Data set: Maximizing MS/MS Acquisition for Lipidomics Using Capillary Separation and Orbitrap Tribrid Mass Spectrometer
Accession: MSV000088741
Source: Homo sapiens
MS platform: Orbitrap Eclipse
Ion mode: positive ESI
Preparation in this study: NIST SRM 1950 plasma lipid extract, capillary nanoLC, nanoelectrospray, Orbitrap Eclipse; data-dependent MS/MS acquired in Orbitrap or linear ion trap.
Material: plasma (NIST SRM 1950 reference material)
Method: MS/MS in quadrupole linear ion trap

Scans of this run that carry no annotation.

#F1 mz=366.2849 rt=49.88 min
strong (>30%): 56.968 101.012 157.040
medium (5-30%): 97.014 102.037 115.028 138.092 175.092 233.069 304.223 306.111 324.050 331.180 338.208

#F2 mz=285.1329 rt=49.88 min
strong (>30%): 88.081 99.027 142.036 143.119 144.094 268.938
medium (5-30%): 54.955 57.017 68.927 85.096 89.112 90.037 108.969 271.012

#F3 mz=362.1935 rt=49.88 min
strong (>30%): 73.023 88.034 95.106 102.012 103.029 129.022 132.156 142.095 175.035 279.951 310.673 327.207 333.659 343.995

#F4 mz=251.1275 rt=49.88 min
strong (>30%): 58.981
medium (5-30%): 56.981 94.991 99.043 120.150 149.029 191.175 233.034
weak (<5%): 76.997 117.112 152.971 163.093 176.984 195.100

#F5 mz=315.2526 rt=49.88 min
strong (>30%): 54.896 55.975 56.966 81.026 91.923 102.132 139.149 140.131 149.016 204.034 216.173 226.889 227.190 260.098

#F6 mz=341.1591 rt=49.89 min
strong (>30%): 73.019 91.023 99.047 324.970
medium (5-30%): 54.962 56.964 71.047 81.010
weak (<5%): 74.994 83.077 102.095 131.120 269.082 285.212

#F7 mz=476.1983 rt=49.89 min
strong (>30%): 88.111 142.124 148.898 220.999 222.071 223.172 224.089 240.005 240.930 298.119 301.031 301.991 372.041 372.364

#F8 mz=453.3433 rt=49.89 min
strong (>30%): 102.139 209.010 210.140 435.197
medium (5-30%): 69.029 88.115 95.133 99.905 142.006 202.111 226.070 326.176 392.195 411.087

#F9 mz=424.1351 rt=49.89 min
strong (>30%): 89.075 99.072 353.873
medium (5-30%): 56.977 71.043 88.114 132.996 141.988 177.075 201.996 355.261 355.891 381.657 406.345

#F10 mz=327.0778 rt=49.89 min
strong (>30%): 221.117 238.962
medium (5-30%): 91.017 99.036 102.042 224.942 234.088
weak (<5%): 57.021 69.018 73.003 85.057 237.738 251.102 310.263

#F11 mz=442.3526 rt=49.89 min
strong (>30%): 88.113
medium (5-30%): 58.936 59.949 98.918 100.002 102.081 116.992 352.157 353.088 356.721 357.928 398.374 400.881
weak (<5%): 425.258

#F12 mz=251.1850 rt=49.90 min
strong (>30%): 57.035 98.902 121.047 148.997 196.096 234.022 235.047
medium (5-30%): 95.907 101.084 140.115 150.018 192.144 194.116 224.054

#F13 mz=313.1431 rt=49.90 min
strong (>30%): 91.022 92.066 121.074 139.139 148.968 203.057
medium (5-30%): 71.039 81.006 93.058 97.053 151.026 185.122 226.040 226.965

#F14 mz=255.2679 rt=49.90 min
strong (>30%): 54.975 56.990 69.091 82.997 95.047 97.080 114.086 135.089
medium (5-30%): 71.091 98.904 109.131 142.064 185.172 195.184

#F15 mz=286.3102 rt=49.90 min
strong (>30%): 56.984 71.044 152.976
medium (5-30%): 54.990 69.043 83.035 97.073 99.130 145.043 209.149 226.273 268.148 269.208 269.838

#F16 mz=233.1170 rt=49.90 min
strong (>30%): 57.005 145.008 158.901
medium (5-30%): 58.962 104.983 107.004 135.090 149.070 163.108 168.006 173.078 177.024 205.136 215.194

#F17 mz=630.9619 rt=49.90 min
strong (>30%): 356.677 357.913 382.090 399.733 414.897 423.854 441.886 465.799 480.882 507.766 508.773 522.971 549.872 550.179

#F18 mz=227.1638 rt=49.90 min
strong (>30%): 54.960 83.032
medium (5-30%): 72.940
weak (<5%): 56.942 68.984 81.089 95.043 97.048 100.109 107.013 108.066 119.905 121.061 209.077

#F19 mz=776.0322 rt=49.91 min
strong (>30%): 426.778 441.836 468.937 483.903 510.901 514.817 542.937 579.008 716.008
medium (5-30%): 356.773 385.056 526.893 542.631 605.885

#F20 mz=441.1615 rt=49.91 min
strong (>30%): 99.036 352.084
medium (5-30%): 102.070 356.764 371.030
weak (<5%): 69.084 87.993 97.032 123.099 265.214 325.400 381.457 398.927 423.081

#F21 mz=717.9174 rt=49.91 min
strong (>30%): 384.733 386.820 428.756 442.758 443.775 470.775 485.827 495.793 510.856 512.846 524.001 544.757 565.841 607.977

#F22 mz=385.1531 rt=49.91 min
strong (>30%): 149.011 221.004 222.978 224.956 227.032 241.055 300.949
medium (5-30%): 73.019 167.033 226.147 229.126 239.157 298.954 358.889

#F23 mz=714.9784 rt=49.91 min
strong (>30%): 383.811 425.781 467.728 509.979 577.906
medium (5-30%): 121.084 355.819 397.904 466.727 513.883 541.737 542.054 563.847 590.972

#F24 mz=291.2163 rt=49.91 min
strong (>30%): 56.891 121.006 197.006
medium (5-30%): 58.962 95.073 99.107 105.010 123.008 133.030 179.001 189.198 212.940 231.126 235.069

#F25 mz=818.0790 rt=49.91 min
strong (>30%): 183.929 384.980 468.904 483.588 510.827 526.778 552.968 584.997
medium (5-30%): 358.876 455.885 480.013 484.747 498.814 758.014

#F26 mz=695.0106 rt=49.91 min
strong (>30%): 221.085 225.082 239.053 295.142 298.976 368.985
medium (5-30%): 149.039 166.997 313.024 355.042 369.357 471.949 555.706 556.068

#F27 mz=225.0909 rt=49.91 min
strong (>30%): 55.004 83.020
medium (5-30%): 72.977
weak (<5%): 57.016 69.093 81.065 95.102 99.127 100.130 121.035 181.162 209.111

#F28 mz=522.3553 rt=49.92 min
strong (>30%): 104.035 183.933
medium (5-30%): 142.986 181.141 225.246 238.193 299.117 301.047 302.116 311.207 416.932 429.016 504.136 504.654

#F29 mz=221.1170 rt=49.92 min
strong (>30%): 73.066 73.953 91.060 92.073
medium (5-30%): 56.943 74.957 86.978 101.044 180.110 194.106 208.038
weak (<5%): 88.098 94.924 104.855

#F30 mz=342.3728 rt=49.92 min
strong (>30%): 56.949 72.975 91.048 98.892
medium (5-30%): 69.101 71.056 74.024 83.038 85.088 91.981 100.022 102.141 268.046 325.773

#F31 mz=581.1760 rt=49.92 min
strong (>30%): 196.991 357.028 382.100 411.144 412.175 423.746 466.003
medium (5-30%): 198.007 285.333 396.881 424.169 465.650 480.849 507.862

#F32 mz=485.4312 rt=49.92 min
strong (>30%): 59.017 102.083 202.027
medium (5-30%): 101.062 120.964 123.166 144.852 265.210 284.141 356.725 357.984 358.368 371.008 373.897

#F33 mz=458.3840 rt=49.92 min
strong (>30%): 88.022
medium (5-30%): 70.947 73.973 123.046 126.937 129.104 139.006 165.031 180.884 197.030 250.168 308.132 315.350 374.424

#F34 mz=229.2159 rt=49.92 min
strong (>30%): 100.100
medium (5-30%): 68.977 114.109 115.095
weak (<5%): 54.983 72.992 83.020 88.045 104.967 108.002 111.132 142.106 145.024 150.975

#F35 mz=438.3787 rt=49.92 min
strong (>30%): 89.052 102.015 133.048
medium (5-30%): 56.929 109.924 111.112 220.756 239.250 283.062 289.948 334.029 354.680 357.053 397.074

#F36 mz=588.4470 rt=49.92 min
strong (>30%): 73.931 102.037 224.968 240.855 255.861 268.943 313.801 346.264 397.415 398.926 450.127 528.144 553.352 570.527

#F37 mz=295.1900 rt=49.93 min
strong (>30%): 224.973
medium (5-30%): 56.983 72.983 91.068 227.048
weak (<5%): 58.964 137.074 161.095 221.043 222.124 229.026 249.103

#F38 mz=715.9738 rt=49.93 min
strong (>30%): 356.706 384.735 426.826 441.802 468.838 483.814 510.959 514.846 542.922 578.889 606.049
medium (5-30%): 399.702 564.831 591.976

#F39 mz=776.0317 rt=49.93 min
strong (>30%): 102.044 428.834 470.888 485.887 512.945 516.881 544.898 580.933 608.013 717.924
medium (5-30%): 387.010 511.828 555.024 593.924

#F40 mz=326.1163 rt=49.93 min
strong (>30%): 241.991
medium (5-30%): 56.987 58.946 88.061 183.083 266.085 283.973
weak (<5%): 70.957 85.060 89.097 116.947 120.978 228.274 244.014

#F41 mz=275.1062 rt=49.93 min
strong (>30%): 105.090
medium (5-30%): 56.898 83.044 95.052 107.047 108.935 123.143 133.136 136.913 148.933 161.122 197.052 215.189 257.118

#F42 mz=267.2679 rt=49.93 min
strong (>30%): 56.994
medium (5-30%): 69.003 80.983 95.067 98.927 101.019 109.019 121.141 123.094 149.067 151.076 165.114 207.154 248.990

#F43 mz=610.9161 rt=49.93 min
strong (>30%): 355.118 356.070
medium (5-30%): 149.003 221.083 239.134 285.017 285.980 373.866 426.683 462.837 469.287 510.734 514.664 542.789

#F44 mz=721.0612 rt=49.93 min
strong (>30%): 88.078
medium (5-30%): 384.829 385.828 387.231 454.670 482.790 499.800 501.736 510.815 527.074 555.144 567.967 568.931 632.007

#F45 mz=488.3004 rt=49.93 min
strong (>30%): 74.027 102.065 119.131 327.249
medium (5-30%): 88.044 132.030 148.078 312.970 338.349 415.195 424.286 445.238 470.241 473.292

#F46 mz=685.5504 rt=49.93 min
strong (>30%): 570.570
medium (5-30%): 102.046 224.926 239.073 272.201 358.928 430.171 521.674 570.960
weak (<5%): 70.980 355.998 360.187 412.753 429.841

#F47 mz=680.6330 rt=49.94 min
strong (>30%): 102.059 388.467 388.945 472.918 495.351 529.936 551.289 607.377 662.293 662.625 663.232 663.550
medium (5-30%): 430.367 557.011

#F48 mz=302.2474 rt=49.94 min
strong (>30%): 99.002
medium (5-30%): 54.893 102.029 123.153 141.039 163.032 213.117
weak (<5%): 56.970 82.933 85.051 105.001 107.129 108.993 260.131

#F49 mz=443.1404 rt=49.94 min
strong (>30%): 203.128
medium (5-30%): 71.037 121.094 139.085 185.051
weak (<5%): 111.147 148.972 167.070 205.133 221.088 222.043 239.042 240.002 315.237

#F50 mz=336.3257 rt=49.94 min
strong (>30%): 83.074 88.027 95.067 97.077 121.056 149.013 301.246 318.086 319.381
medium (5-30%): 57.006 85.058 102.128 110.997 142.093

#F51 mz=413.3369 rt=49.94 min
strong (>30%): 102.094 357.699
medium (5-30%): 59.006 71.088 73.979 95.111 100.989 110.957 115.051 129.096 203.137 259.270 301.059 355.868

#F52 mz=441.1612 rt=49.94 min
strong (>30%): 58.952 88.037 99.042
medium (5-30%): 59.976 89.036 100.123 102.142 184.124 353.052 358.257 372.073 399.783 400.115 412.740

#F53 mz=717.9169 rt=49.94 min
strong (>30%): 183.991 402.797 497.893 525.829 526.486 554.030 567.935 609.963
medium (5-30%): 386.884 472.954 538.561 539.885 564.764 620.446

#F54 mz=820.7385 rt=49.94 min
strong (>30%): 184.072 549.486
medium (5-30%): 85.997 95.067 309.368 521.536 523.651 547.377 575.502
weak (<5%): 237.080 495.014 528.056 531.980 577.625

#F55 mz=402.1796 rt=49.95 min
strong (>30%): 99.018 100.049 222.083 225.069 226.079 239.202 240.078 296.012
medium (5-30%): 149.025 166.971 171.102 221.121 299.954 314.187

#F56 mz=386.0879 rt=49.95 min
strong (>30%): 225.079 226.057 357.706
medium (5-30%): 73.049 91.096 99.005 149.058 167.032 221.093 222.088 227.065 239.265 240.054 300.010

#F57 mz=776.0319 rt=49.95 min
strong (>30%): 387.823 470.856 471.675 486.910 512.654 513.891 514.959 545.897 550.043 567.420 595.157 609.073 718.778 719.122

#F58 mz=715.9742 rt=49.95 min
strong (>30%): 385.781 426.769 427.737 469.817 483.898 511.989 515.762 543.792 564.865 579.886 607.030
medium (5-30%): 442.721 510.942 522.893

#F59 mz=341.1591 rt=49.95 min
strong (>30%): 72.989 74.020 91.031 92.023 99.023 100.006 325.893
medium (5-30%): 54.939 56.958 69.007 85.961 239.933 299.917 325.319

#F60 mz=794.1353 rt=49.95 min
strong (>30%): 102.082
medium (5-30%): 121.041 136.934 253.011 465.669 480.668 510.737 522.775 550.038 701.125 714.647 758.643 774.756 775.490
